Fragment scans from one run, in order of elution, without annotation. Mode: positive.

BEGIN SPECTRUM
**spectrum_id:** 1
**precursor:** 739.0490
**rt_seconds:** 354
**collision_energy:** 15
# mz  INTENSITY
703.872  100
84.081  90
703.372  77
692.945  71
640.684  66
622.673  65
733.636  59
136.076  59
120.083  52
637.900  50
END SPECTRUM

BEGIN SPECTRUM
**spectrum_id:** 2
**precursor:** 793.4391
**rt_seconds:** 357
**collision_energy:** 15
# mz  INTENSITY
793.434  100
790.760  79
86.097  68
789.702  55
457.019  54
129.104  47
322.869  47
718.402  44
548.791  43
548.295  41
END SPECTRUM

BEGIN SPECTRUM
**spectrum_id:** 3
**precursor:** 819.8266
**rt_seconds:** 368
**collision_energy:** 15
# mz  INTENSITY
754.381  100
86.100  70
270.128  63
110.074  60
748.534  58
698.366  57
801.914  54
711.489  53
610.961  50
159.116  48
END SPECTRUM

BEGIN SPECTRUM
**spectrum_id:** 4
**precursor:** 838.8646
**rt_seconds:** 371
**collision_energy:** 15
# mz  INTENSITY
658.267  100
639.318  97
711.693  97
353.343  95
801.423  88
834.194  83
184.104  83
111.074  78
136.077  75
790.426  73
END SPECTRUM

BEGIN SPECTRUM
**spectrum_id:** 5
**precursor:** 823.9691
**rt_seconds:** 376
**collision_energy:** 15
# mz  INTENSITY
136.077  100
738.261  100
604.322  90
577.271  74
164.036  72
618.334  71
645.168  71
749.707  69
84.045  68
621.277  67
END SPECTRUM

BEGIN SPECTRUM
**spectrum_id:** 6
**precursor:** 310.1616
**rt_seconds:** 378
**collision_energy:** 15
# mz  INTENSITY
310.161  100
253.140  38
254.144  6
298.044  6
77.964  5
82.093  5
120.917  4
56.057  4
248.122  4
104.866  3
END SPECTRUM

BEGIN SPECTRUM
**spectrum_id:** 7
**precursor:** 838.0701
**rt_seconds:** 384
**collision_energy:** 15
# mz  INTENSITY
86.097  100
811.378  71
620.297  68
832.844  59
596.290  57
138.093  56
443.448  56
329.199  54
188.106  52
644.667  50
END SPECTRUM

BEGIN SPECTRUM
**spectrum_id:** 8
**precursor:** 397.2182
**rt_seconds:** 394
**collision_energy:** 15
# mz  INTENSITY
397.217  100
51.926  16
176.825  13
203.053  12
62.958  12
116.918  11
105.053  10
153.084  9
144.102  9
130.006  9
END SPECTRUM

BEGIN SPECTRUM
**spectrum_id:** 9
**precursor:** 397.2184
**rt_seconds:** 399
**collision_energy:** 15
# mz  INTENSITY
397.218  100
113.904  2
53.032  2
165.795  2
101.016  2
154.013  2
52.006  1
82.977  1
85.029  1
82.079  1
END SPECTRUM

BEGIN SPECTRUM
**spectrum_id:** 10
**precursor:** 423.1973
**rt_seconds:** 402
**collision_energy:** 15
# mz  INTENSITY
261.145  100
263.160  42
423.198  16
262.147  12
119.085  10
203.050  9
145.101  8
202.122  7
109.103  7
189.081  7
END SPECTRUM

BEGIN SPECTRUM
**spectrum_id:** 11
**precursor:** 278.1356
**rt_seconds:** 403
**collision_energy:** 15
# mz  INTENSITY
105.962  100
77.043  81
201.048  69
68.890  60
220.976  58
55.056  58
76.914  57
70.951  55
100.891  54
52.896  53
END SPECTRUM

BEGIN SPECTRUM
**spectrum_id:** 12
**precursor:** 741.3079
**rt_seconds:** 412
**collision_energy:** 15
# mz  INTENSITY
741.309  100
347.096  11
523.127  10
292.866  7
70.959  7
92.100  6
84.086  6
87.941  5
107.903  5
266.317  5
END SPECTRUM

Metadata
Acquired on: Waters SYNAPT G2-S
